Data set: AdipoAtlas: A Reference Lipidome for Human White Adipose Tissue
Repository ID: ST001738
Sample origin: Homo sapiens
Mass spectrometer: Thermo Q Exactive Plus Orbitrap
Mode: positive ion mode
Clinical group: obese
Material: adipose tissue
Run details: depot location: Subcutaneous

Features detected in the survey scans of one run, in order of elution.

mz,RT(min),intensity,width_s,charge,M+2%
103.956,43.42,6.0e6,9,-,-
105.954,43.42,3.0e6,20,-,-
100.076,43.43,4.4e6,15,-,-
199.189,43.44,2.4e6,63,-,-
164.013,43.48,3.0e6,7,-,-
149.023,43.49,3.3e6,11,-,-
159.011,43.49,2.5e6,3,-,-
214.095,43.49,2.2e6,19,-,-
144.982,43.50,2.3e7,8,-,-
103.956,43.50,5.3e6,3,-,-
164.013,43.51,2.7e6,3,-,-
125.987,43.52,1.9e6,24,-,-
158.027,43.53,2.8e7,6,-,-
141.000,43.53,8.3e6,3,-,-
214.084,43.53,2.3e6,7,-,-
149.023,43.56,3.3e6,13,-,-
214.085,43.56,2.3e6,8,-,-
159.011,43.60,2.5e6,6,-,-
144.982,43.62,2.3e7,6,-,-
103.956,43.63,5.8e6,6,-,-
141.001,43.64,8.4e6,5,-,-
145.017,43.65,2.4e6,5,-,-
164.013,43.68,3.1e6,9,-,-
159.011,43.68,2.9e6,4,-,-
158.027,43.71,2.7e7,2,1,-
146.980,43.71,1.0e7,4,-,-
103.956,43.71,5.7e6,4,-,-
141.000,43.72,8.6e6,8,-,-
214.084,43.72,2.6e6,21,-,-
103.956,43.74,5.9e6,6,-,-
164.013,43.74,2.7e6,3,-,-
164.013,43.80,3.2e6,3,-,-
159.011,43.81,2.7e6,11,-,-
144.982,43.83,2.4e7,12,-,-
146.980,43.83,1.1e7,23,-,-
103.956,43.83,6.0e6,12,-,-
100.076,43.85,4.6e6,16,-,-
149.023,43.85,3.3e6,6,-,-
145.017,43.87,2.5e6,4,-,-
149.023,43.90,3.4e6,4,-,-
164.013,43.90,3.1e6,7,-,-
214.085,43.93,2.7e6,8,-,-
144.982,43.94,2.3e7,8,-,-
214.084,43.99,2.6e6,8,-,-
145.017,43.99,2.4e6,8,-,-
125.986,44.00,2.1e6,19,-,-
141.000,44.01,8.1e6,5,-,-
149.023,44.01,3.7e6,4,-,-
159.011,44.03,2.7e6,4,-,-
144.982,44.06,2.4e7,13,-,-
149.023,44.06,3.3e6,12,-,-
164.013,44.06,3.0e6,7,-,-
159.011,44.06,2.3e6,5,-,-
158.027,44.08,2.9e7,17,-,-
141.001,44.08,8.5e6,6,-,-
103.956,44.08,5.8e6,5,-,-
105.954,44.08,2.7e6,20,-,-
226.952,44.09,4.4e6,51,-,-
145.017,44.09,2.3e6,3,-,-
214.084,44.10,2.3e6,6,-,-
103.956,44.13,5.7e6,2,-,-
105.954,44.13,2.6e6,3,-,-
105.954,44.17,2.6e6,10,-,-
100.076,44.19,4.5e6,23,-,-
159.011,44.19,2.6e6,5,-,-
214.084,44.20,2.7e6,12,-,-
145.017,44.22,2.6e6,13,-,-
103.956,44.24,5.4e6,3,-,-
144.982,44.26,2.2e7,4,-,-
159.011,44.26,2.4e6,6,-,-
149.023,44.27,3.2e6,6,-,-
226.952,44.28,4.2e6,3,-,-
144.982,44.29,2.4e7,5,-,-
146.980,44.29,1.1e7,7,-,-
103.956,44.29,6.0e6,7,-,-
141.001,44.30,8.4e6,11,-,-
158.027,44.33,2.8e7,9,1,-
105.954,44.33,2.6e6,3,-,-
141.001,44.34,8.1e6,2,-,-
226.952,44.35,3.8e6,4,-,-
159.011,44.35,2.3e6,5,-,-
125.987,44.35,2.0e6,20,-,-
164.013,44.36,2.7e6,5,-,-
158.027,44.37,2.7e7,3,-,-
144.982,44.37,2.3e7,8,-,-
149.023,44.41,3.5e6,8,-,-
214.084,44.41,2.7e6,9,-,-
279.159,44.41,2.0e6,1318,-,-
158.027,44.42,2.9e7,5,-,-
214.095,44.43,2.3e6,68,1,-
103.956,44.44,5.9e6,3,-,-
164.013,44.44,2.5e6,3,-,-
141.001,44.44,8.7e6,7,-,-
164.013,44.46,2.9e6,2,-,-
159.011,44.46,2.3e6,9,-,-
146.980,44.47,1.1e7,16,-,-
144.982,44.48,2.4e7,6,-,-
103.956,44.49,6.0e6,4,-,-
149.023,44.51,3.4e6,3,-,-
145.017,44.51,2.4e6,11,-,-
158.027,44.52,2.8e7,4,1,5
214.084,44.55,2.5e6,8,-,-
226.952,44.57,4.2e6,11,-,-
100.076,44.57,4.6e6,13,-,-
164.013,44.57,3.4e6,6,-,-
214.084,44.58,2.5e6,15,-,-
125.987,44.58,2.0e6,15,-,-
103.956,44.59,6.0e6,3,-,-
105.954,44.59,2.8e6,12,-,-
103.132,44.60,8.7e6,2,-,-
144.982,44.61,2.4e7,11,-,-
164.013,44.61,3.4e6,4,-,-
105.954,44.62,2.7e6,3,-,-
159.011,44.62,2.6e6,7,-,-
103.956,44.63,5.8e6,2,-,-
226.952,44.63,4.3e6,4,-,-
145.017,44.63,2.6e6,3,-,-
158.027,44.64,2.9e7,7,1,-
141.001,44.64,8.4e6,14,-,-
226.952,44.67,4.2e6,5,-,-
105.954,44.67,2.8e6,4,-,-
214.085,44.67,2.1e6,5,-,-
158.027,44.68,2.8e7,2,-,-
125.987,44.70,1.9e6,6,-,-
164.013,44.71,3.3e6,9,-,-
102.128,44.72,1.1e8,2,-,-
159.011,44.72,2.7e6,6,-,-
103.956,44.73,5.9e6,3,-,-
105.954,44.74,2.8e6,5,-,-
100.076,44.76,4.0e6,3,-,-
177.055,44.76,2.2e6,77,-,-
226.952,44.77,4.1e6,7,-,-
105.954,44.81,2.8e6,4,1,-
144.982,44.82,2.4e7,2,-,-
146.980,44.83,1.1e7,9,-,-
103.956,44.83,6.2e6,6,-,-
125.987,44.83,2.0e6,2,-,-
145.017,44.84,2.4e6,4,-,-
164.013,44.87,3.2e6,7,-,-
159.011,44.87,2.2e6,5,-,-
141.001,44.89,8.4e6,4,-,-
103.956,44.89,5.8e6,5,-,-
158.027,44.89,2.8e7,3,-,-
105.954,44.89,2.7e6,7,-,-
146.980,44.91,1.1e7,13,-,-
149.024,44.91,3.3e6,7,-,-
159.011,44.91,2.3e6,3,-,-
144.982,44.92,2.5e7,9,-,-
103.956,44.93,6.2e6,10,-,-
214.084,44.93,2.6e6,11,-,-
214.095,44.95,2.5e6,24,-,-
226.952,44.95,4.0e6,11,-,-
164.013,44.95,2.8e6,4,-,-
159.011,44.95,2.4e6,4,-,-
158.027,44.97,3.0e7,3,1,5
214.085,44.97,2.9e6,13,-,-
141.001,44.98,8.7e6,8,-,-
105.954,44.99,2.5e6,4,-,-
158.027,45.01,2.8e7,4,-,-
159.011,45.02,2.4e6,4,-,-
144.982,45.02,2.4e7,7,-,-
164.013,45.02,3.0e6,7,-,-
125.987,45.02,2.0e6,11,-,-
149.023,45.03,3.5e6,17,-,-
100.076,45.04,4.5e6,25,-,-
141.001,45.05,8.2e6,2,-,-
146.980,45.08,1.0e7,3,1,-
214.085,45.08,2.6e6,12,-,-
103.956,45.09,6.1e6,3,-,-
159.011,45.09,2.2e6,4,-,-
144.982,45.10,2.4e7,10,-,-
141.001,45.10,8.2e6,3,-,-
145.017,45.14,2.5e6,10,-,-
159.011,45.15,2.5e6,6,-,-
125.986,45.15,1.9e6,3,-,-
158.027,45.19,2.7e7,3,-,-
141.000,45.19,8.4e6,5,-,-
105.954,45.19,2.7e6,12,-,-
103.956,45.20,5.8e6,5,-,-
214.084,45.21,2.4e6,10,-,-
158.027,45.22,2.8e7,3,-,-
145.017,45.22,2.2e6,3,-,-
214.095,45.24,2.6e6,31,-,-
158.027,45.27,2.8e7,4,-,-
145.017,45.28,2.2e6,3,-,-
149.023,45.30,3.2e6,4,-,-
102.128,45.31,1.1e8,2,-,-
164.013,45.31,3.3e6,3,-,-
216.086,45.32,1.7e7,103,-,-
214.085,45.32,2.7e6,17,-,-
125.987,45.32,2.0e6,9,-,-
144.982,45.34,2.4e7,12,-,-
226.952,45.34,4.2e6,17,-,-
141.001,45.35,8.3e6,4,-,-
159.011,45.37,2.7e6,6,-,-
164.013,45.38,3.4e6,4,-,-
105.954,45.38,2.7e6,5,-,-
158.027,45.40,2.9e7,6,1,4
226.952,45.43,3.6e6,3,-,-
149.023,45.43,3.4e6,27,-,-
